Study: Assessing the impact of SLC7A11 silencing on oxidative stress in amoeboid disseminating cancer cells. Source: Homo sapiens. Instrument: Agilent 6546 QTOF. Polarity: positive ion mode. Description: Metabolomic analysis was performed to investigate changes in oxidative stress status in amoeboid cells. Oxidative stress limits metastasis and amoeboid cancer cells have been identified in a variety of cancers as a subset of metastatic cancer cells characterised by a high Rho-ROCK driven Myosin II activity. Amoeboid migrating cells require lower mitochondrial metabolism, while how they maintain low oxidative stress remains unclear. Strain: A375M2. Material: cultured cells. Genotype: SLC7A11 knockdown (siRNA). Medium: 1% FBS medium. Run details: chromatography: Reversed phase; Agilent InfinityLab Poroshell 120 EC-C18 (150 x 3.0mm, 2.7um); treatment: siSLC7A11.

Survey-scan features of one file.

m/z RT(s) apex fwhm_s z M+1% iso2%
1020.414 683 6.8e3 6 - - -
394.849 683 5.8e3 13 - - -
1157.572 683 5.6e3 9 - - -
298.868 684 1.2e4 32 - - -
202.922 684 1.1e4 29 - - -
117.930 684 9.5e3 29 - - -
1112.991 684 5.8e3 6 - - -
566.840 685 1.8e4 15 - - -
434.841 685 1.5e4 24 - - -
218.887 685 9.2e3 25 - - -
136.930 685 8.0e3 24 - - -
352.932 685 7.6e3 10 - - -
264.896 685 6.1e3 7 - - -
140.949 686 1.2e4 13 - - -
372.868 686 1.2e4 11 - - -
242.915 686 1.1e4 13 - - -
450.807 686 1.1e4 12 - - -
626.766 686 9.2e3 7 - - -
258.879 686 8.4e3 21 - - -
604.786 686 7.8e3 22 - - -
118.927 686 7.4e3 24 - - -
304.884 686 7.4e3 10 - - -
218.908 686 6.6e3 9 - - -
326.866 686 5.8e3 6 - - -
456.823 687 1.0e4 22 - - -
588.819 687 8.4e3 27 - - -
282.891 687 8.3e3 14 - - -
610.802 687 7.4e3 24 - - -
632.783 687 6.3e3 11 - - -
654.765 687 6.1e3 7 - - -
648.747 687 6.0e3 4 - - -
410.814 687 5.8e3 9 - - -
428.825 688 2.5e4 28 - - -
239.965 688 8.3e3 27 - - -
418.875 688 7.3e3 18 - - -
102.942 688 6.9e3 9 - - -
396.886 688 5.8e3 11 - - -
374.901 689 1.2e4 34 - - -
376.890 689 6.6e3 15 - - -
374.913 689 5.7e3 13 - - -
749.990 690 1.2e4 6 - - -
536.079 690 1.0e4 4 - - -
558.053 690 9.1e3 4 - - -
596.009 690 9.0e3 5 - - -
136.041 690 8.9e3 5 - - -
580.043 690 8.4e3 4 - - -
771.969 690 8.4e3 5 - - -
444.070 690 6.1e3 4 - - -
793.950 690 5.8e3 5 - - -
118.946 690 5.7e3 10 - - -
787.937 690 5.6e3 4 - - -
445.360 691 2.1e4 5 - - -
127.085 691 9.3e3 5 - - -
318.108 691 7.8e3 5 - - -
719.229 691 7.6e3 5 - - -
249.155 691 6.0e3 12 - - -
295.068 692 7.4e3 4 - - -
240.147 693 1.7e4 5 - - -
130.064 694 2.2e4 5 - - -
132.079 694 2.1e4 5 - - -
103.053 694 1.9e4 5 - - -
158.082 694 1.8e4 4 - - -
144.079 694 1.3e4 5 - - -
117.056 694 1.2e4 4 - - -
104.048 695 1.0e4 4 - - -
213.071 695 9.6e3 4 - - -
505.041 695 6.9e3 4 - - -
337.122 697 1.3e4 5 - - -
275.103 701 2.1e4 5 - - -
990.801 701 8.7e3 7 - - -
1076.526 701 8.5e3 11 - - -
1071.446 701 8.3e3 6 - - -
995.564 701 6.5e3 7 - - -
993.647 701 6.3e3 8 - - -
1071.605 702 1.0e4 8 1 79 -
1073.104 702 9.3e3 4 - - -
912.283 702 8.5e3 9 - - -
1170.841 702 8.3e3 7 - - -
910.676 702 7.3e3 5 - - -
913.674 702 7.2e3 5 - - -
1078.689 702 6.2e3 6 - - -
1071.527 703 9.4e3 14 - - -
1168.757 703 9.2e3 16 - - -
1168.671 703 9.2e3 9 - - -
991.716 703 9.1e3 7 - - -
1073.193 703 8.8e3 9 - - -
1170.579 703 8.7e3 11 - - -
986.481 703 8.6e3 4 - - -
1071.282 703 8.5e3 11 3 97 -
910.601 703 8.3e3 8 - - -
986.317 703 8.2e3 6 3 103 -
1073.015 703 8.0e3 10 3 117 -
988.950 703 7.3e3 6 - - -
990.866 703 7.3e3 7 - - -
1073.442 704 8.9e3 9 - - -
1076.939 704 7.6e3 10 - - -
912.366 704 6.7e3 8 - - -
345.184 705 1.0e4 7 - - -
1073.283 705 8.7e3 11 - - -
910.520 705 7.6e3 6 - - -
